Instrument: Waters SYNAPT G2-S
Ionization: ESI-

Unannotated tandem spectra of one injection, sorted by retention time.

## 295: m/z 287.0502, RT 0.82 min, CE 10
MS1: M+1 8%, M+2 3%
98.0213:342 124.0390:243 132.0281:999 160.0431:371 168.0293:557 172.9801:742 202.9161:899 243.8653:500

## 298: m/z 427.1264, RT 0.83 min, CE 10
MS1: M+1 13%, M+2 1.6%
113.0266:579 115.9923:215 130.9686:980 187.0425:364 205.0529:550 218.0550:345 297.9716:159 316.8561:327 326.7386:149 337.0964:289 366.9577:999 382.0467:168

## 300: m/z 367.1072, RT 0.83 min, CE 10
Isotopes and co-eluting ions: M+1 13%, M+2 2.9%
85.0083:32 105.8884:22 113.0232:16 113.0276:25 115.0202:85 115.8757:14 125.0265:20 125.0921:16 152.0147:16 156.0352:14 157.0331:69 187.0432:145 205.0545:23 217.0266:25 276.0758:21 276.0845:14 277.0741:266 308.9836:17 325.0268:13 334.2895:14 362.1310:13 367.1082:999

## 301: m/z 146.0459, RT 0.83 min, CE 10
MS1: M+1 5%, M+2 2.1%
102.0578:999 128.0381:651

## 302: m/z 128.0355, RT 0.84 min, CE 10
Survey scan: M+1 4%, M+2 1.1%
128.0344:999

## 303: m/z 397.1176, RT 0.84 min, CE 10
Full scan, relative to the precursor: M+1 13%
114.0241:400 122.0244:699 146.9608:999 187.0109:599 234.9260:416 245.9655:350 277.0734:666 307.0922:599 313.0742:433 397.1222:450

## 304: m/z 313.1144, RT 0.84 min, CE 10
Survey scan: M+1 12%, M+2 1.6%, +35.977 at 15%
168.0020:706 179.0540:999 182.9722:312 313.1165:562

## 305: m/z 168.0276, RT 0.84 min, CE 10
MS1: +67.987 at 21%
54.5529:559 168.0246:999

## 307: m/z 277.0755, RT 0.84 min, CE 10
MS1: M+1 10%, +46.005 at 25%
143.9547:648 187.0409:999 277.0719:378

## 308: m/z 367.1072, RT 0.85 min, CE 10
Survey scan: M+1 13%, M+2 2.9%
71.0114:51 73.0287:129 115.0183:37 139.9633:67 156.0292:103 157.0316:154 160.9154:96 161.9208:131 164.9342:110 187.0392:129 204.0547:103 215.9827:42 277.0683:45 277.0773:149 324.8840:119 367.1045:999

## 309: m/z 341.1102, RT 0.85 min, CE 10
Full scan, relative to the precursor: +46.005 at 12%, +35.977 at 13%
59.0140:79 68.9972:25 71.0159:31 73.0278:31 89.0226:50 100.9560:84 113.0254:140 119.0319:63 179.0546:218 179.0613:36 188.9263:27 202.9061:65 217.9259:53 247.9890:45 256.8569:78 258.2813:68 298.9878:57 332.2581:23 341.1101:999

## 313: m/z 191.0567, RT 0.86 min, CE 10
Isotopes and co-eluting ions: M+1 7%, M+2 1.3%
81.0334:14 85.0311:103 93.0351:12 111.0447:20 120.8985:33 127.0383:23 171.0291:71 174.0503:43 174.8942:25 191.0558:999

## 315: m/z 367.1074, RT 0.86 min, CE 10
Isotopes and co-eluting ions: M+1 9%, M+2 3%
191.0565:500 209.9106:458 254.9543:999 279.0305:833 320.9871:437 367.1093:500

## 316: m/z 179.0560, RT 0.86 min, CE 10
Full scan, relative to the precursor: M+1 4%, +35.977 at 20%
166.5129:999

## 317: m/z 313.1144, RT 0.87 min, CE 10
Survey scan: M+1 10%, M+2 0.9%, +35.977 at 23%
125.8707:384 276.8400:999

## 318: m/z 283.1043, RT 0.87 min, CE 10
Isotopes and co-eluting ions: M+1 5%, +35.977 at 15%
99.0559:999 268.8378:612

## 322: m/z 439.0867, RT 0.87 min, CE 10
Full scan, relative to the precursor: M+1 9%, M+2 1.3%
96.9655:24 96.9695:114 124.9450:38 156.9621:68 164.8969:43 168.0275:27 186.9714:32 199.9441:36 257.9930:38 276.7591:34 276.8465:27 329.7790:36 330.9628:44 357.9082:34 395.0194:57 395.0274:125 407.0261:38 439.0852:999

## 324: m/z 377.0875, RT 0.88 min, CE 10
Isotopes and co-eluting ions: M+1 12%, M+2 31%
68.9620:31 81.0180:36 100.0855:50 119.8499:46 126.9931:29 164.8744:29 179.0566:54 180.0590:34 187.8759:32 191.1844:91 215.0344:77 217.0385:28 239.8659:34 260.7897:32 277.2430:43 301.8607:29 324.8995:34 333.0882:29 341.1079:440 342.1126:124 343.1201:33 377.0873:999

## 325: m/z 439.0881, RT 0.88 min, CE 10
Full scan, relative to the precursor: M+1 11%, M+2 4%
78.9581:281 96.9692:550 127.0260:40 233.0682:173 292.9408:40 294.8763:154 324.7997:40 346.7482:90 347.7758:191 376.3003:48 384.9459:66 393.9529:61 402.7186:61 404.7292:74 408.7964:48 437.4646:56 439.0889:999

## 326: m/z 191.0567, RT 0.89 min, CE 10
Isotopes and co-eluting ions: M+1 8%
81.0358:39 85.0304:121 111.0073:18 158.8467:185 158.9279:18 191.0573:999

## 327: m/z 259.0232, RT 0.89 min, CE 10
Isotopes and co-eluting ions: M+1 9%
78.9592:429 78.9630:999 96.9655:75 96.9712:407 134.0495:396 191.0565:657 222.9991:468 259.0231:327

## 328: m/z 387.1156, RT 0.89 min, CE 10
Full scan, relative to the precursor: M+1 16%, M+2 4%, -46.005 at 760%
59.0128:131 113.0223:95 179.0586:131 180.0576:127 186.8555:154 209.0332:149 241.0162:226 260.9018:167 281.0927:90 288.8124:68 316.8412:127 328.7906:81 330.7522:109 335.9501:81 340.2471:86 341.1075:999 341.1242:900 342.1161:149 344.7248:68 352.8108:167 387.1205:407

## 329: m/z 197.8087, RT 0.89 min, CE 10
135.9017:48 138.9205:92 146.1016:79 160.8423:273 162.8410:999 163.8375:96 164.8356:377 195.9836:33 197.8071:218

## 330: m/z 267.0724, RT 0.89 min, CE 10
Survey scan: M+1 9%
76.9614:375 86.0237:733 143.0097:422 181.0327:599 232.8497:466 267.0699:999

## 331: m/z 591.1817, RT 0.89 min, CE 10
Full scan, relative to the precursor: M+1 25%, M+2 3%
96.9697:266 113.0229:440 251.9160:423 366.7817:339 369.8259:288 419.8537:525 422.7678:576 438.8372:372 451.3053:305 473.9894:440 500.8167:830 512.0341:999 530.1396:559 553.8851:322 575.0864:423

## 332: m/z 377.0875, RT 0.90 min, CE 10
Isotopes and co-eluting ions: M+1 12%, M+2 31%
134.8915:101 186.8649:207 217.0312:170 230.8613:239 243.0147:303 245.8219:85 259.0241:436 323.8996:128 334.8215:144 341.1126:468 342.1133:335 360.8180:149 377.0905:999

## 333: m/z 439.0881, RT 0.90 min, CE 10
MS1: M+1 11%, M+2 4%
96.9691:231 156.0104:59 191.0576:92 247.8592:82 298.8105:38 304.9492:146 325.8267:95 360.9664:85 362.3618:128 377.0448:36 387.7826:44 407.1276:64 421.8859:128 437.3071:38 439.0858:999

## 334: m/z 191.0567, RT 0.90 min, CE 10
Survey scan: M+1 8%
85.0291:183 122.0444:269 155.0325:150 158.8479:156 162.8958:150 163.9624:81 176.9373:129 191.0548:999

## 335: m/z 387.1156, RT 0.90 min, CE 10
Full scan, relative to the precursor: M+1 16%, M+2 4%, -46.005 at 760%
143.0347:855 153.0375:473 179.0515:762 244.8664:999 258.8846:460 320.8815:210 341.1105:789 342.1167:565

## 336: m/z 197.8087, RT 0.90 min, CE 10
91.9139:73 155.0072:89 160.8419:318 162.8390:999 164.8373:629 165.8365:101 166.0625:25 176.8283:23 178.8832:87 197.8075:218

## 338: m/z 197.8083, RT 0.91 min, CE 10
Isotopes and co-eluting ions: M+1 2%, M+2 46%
76.0553:164 78.0098:125 109.9808:56 114.0201:33 121.9956:60 135.8466:44 151.9575:68 160.8413:479 160.8485:63 162.8399:999 164.8379:328 165.9413:29 166.8466:33 167.0829:31 178.8836:45 178.8883:90 185.0222:37 187.1210:48 197.8077:446

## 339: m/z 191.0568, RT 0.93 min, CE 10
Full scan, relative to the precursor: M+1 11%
143.8652:790 158.8492:532 158.9274:999 160.8416:548 176.9412:369

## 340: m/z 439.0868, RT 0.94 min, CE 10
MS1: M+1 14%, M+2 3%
96.9725:425 288.8122:899 306.8740:599 310.7972:999 323.8052:749 358.8373:524

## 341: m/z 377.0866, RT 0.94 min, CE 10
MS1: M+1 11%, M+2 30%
178.8808:300 179.0552:400 196.0712:999 259.0291:839 263.8247:420 341.1218:639 373.8108:440

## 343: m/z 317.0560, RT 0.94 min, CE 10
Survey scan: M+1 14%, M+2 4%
96.9696:102 128.9284:46 134.9708:33 164.9867:48 206.9938:63 226.0143:111 229.8461:81 234.1648:37 243.0160:70 254.1451:35 256.8663:70 259.0185:72 259.0274:119 300.8684:48 301.8120:59 302.9117:61 317.0516:312 317.0591:999

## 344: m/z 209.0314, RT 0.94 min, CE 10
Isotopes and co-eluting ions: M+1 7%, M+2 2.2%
127.8716:605 172.8906:363 193.0237:454 209.0280:999

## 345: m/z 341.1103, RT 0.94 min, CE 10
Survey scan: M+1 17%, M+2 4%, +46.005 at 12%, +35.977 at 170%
78.9576:452 186.8644:630 208.9171:260 214.8814:301 223.8388:999 259.0190:794 308.8338:260 324.7950:233

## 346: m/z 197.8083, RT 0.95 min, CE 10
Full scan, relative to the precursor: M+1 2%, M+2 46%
135.9017:65 152.8943:76 160.8428:166 160.8485:47 162.8390:999 163.8383:89 164.8374:470 164.8632:28 164.8696:65 169.0816:22 178.8815:37 197.8070:519

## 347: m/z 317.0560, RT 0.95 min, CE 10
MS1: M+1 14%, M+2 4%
108.9780:191 168.9896:90 176.9930:146 196.8922:112 219.9086:309 221.8298:84 221.8385:194 317.0544:999

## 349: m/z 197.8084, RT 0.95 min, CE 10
78.9590:87 160.8409:209 160.8488:128 162.8402:999 162.8447:279 163.8513:38 163.9093:26 164.8374:322 177.0761:102 178.8831:45 197.8094:308

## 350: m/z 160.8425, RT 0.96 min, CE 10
160.8417:999

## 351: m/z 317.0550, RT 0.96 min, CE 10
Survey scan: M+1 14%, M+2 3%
80.9676:268 81.0338:122 178.8832:599 181.9440:320 186.9063:559 221.8358:314 259.0221:189 259.0326:490 278.2457:93 282.8619:151 300.8206:99 317.0544:999

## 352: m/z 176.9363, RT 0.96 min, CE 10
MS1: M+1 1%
130.6936:712 158.9239:999 160.9306:393

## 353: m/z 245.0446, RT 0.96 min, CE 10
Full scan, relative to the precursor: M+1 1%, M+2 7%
204.9113:480 245.0416:999

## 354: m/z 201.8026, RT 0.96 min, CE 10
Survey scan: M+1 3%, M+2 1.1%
123.8772:474 127.8783:999 149.9660:271 164.8351:711 201.8034:372

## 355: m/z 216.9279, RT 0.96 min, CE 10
119.8250:444 183.8704:999

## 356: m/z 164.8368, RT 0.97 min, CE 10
164.8380:999

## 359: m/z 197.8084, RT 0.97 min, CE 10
78.9605:26 129.9415:90 138.8392:29 160.8412:48 160.8527:53 162.8393:999 164.8331:61 164.8399:152 197.8071:718

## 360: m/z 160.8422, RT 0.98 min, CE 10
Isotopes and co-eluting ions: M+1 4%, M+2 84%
143.8669:869 160.8440:999

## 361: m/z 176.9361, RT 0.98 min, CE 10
176.9340:999

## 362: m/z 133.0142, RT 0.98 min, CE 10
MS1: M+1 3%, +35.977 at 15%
73.3941:577 115.0047:999

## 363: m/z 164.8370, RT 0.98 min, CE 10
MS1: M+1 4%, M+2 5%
164.8351:999 164.8426:545

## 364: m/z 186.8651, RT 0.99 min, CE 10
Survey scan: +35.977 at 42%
167.8887:999 186.8682:796

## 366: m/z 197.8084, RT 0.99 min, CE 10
92.0239:25 133.0650:55 160.8408:157 160.8458:275 162.8400:999 164.8379:178 164.8477:59 180.9003:50 197.8085:469

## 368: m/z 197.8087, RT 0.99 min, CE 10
83.1197:324 108.9385:63 115.0021:50 155.9397:40 160.8378:58 160.8440:413 162.8395:999 164.8313:40 164.8398:137 166.8329:100 176.9180:37 197.8082:409

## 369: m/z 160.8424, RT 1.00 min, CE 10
160.8407:999

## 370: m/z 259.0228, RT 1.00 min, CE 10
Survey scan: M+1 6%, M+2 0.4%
186.8600:458 223.8290:645 242.8988:999 259.0202:333

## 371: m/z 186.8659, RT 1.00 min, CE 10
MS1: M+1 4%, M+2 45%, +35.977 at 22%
87.0109:999

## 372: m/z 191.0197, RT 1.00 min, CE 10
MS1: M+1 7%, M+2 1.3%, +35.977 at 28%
158.8478:999

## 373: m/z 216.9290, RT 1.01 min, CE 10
72.9904:457 96.9680:999 135.2425:372 172.8822:745

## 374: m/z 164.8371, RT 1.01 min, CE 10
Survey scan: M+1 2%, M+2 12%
147.8933:999

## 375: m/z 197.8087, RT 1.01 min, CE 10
78.9571:284 152.9523:185 160.8407:270 161.8430:587 162.8377:919 162.8438:999 162.8521:752 163.0345:410 164.8323:139 197.8074:317

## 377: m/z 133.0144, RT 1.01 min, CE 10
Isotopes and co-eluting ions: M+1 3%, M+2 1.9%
98.9995:999 115.0025:380 133.0124:565 133.0166:130
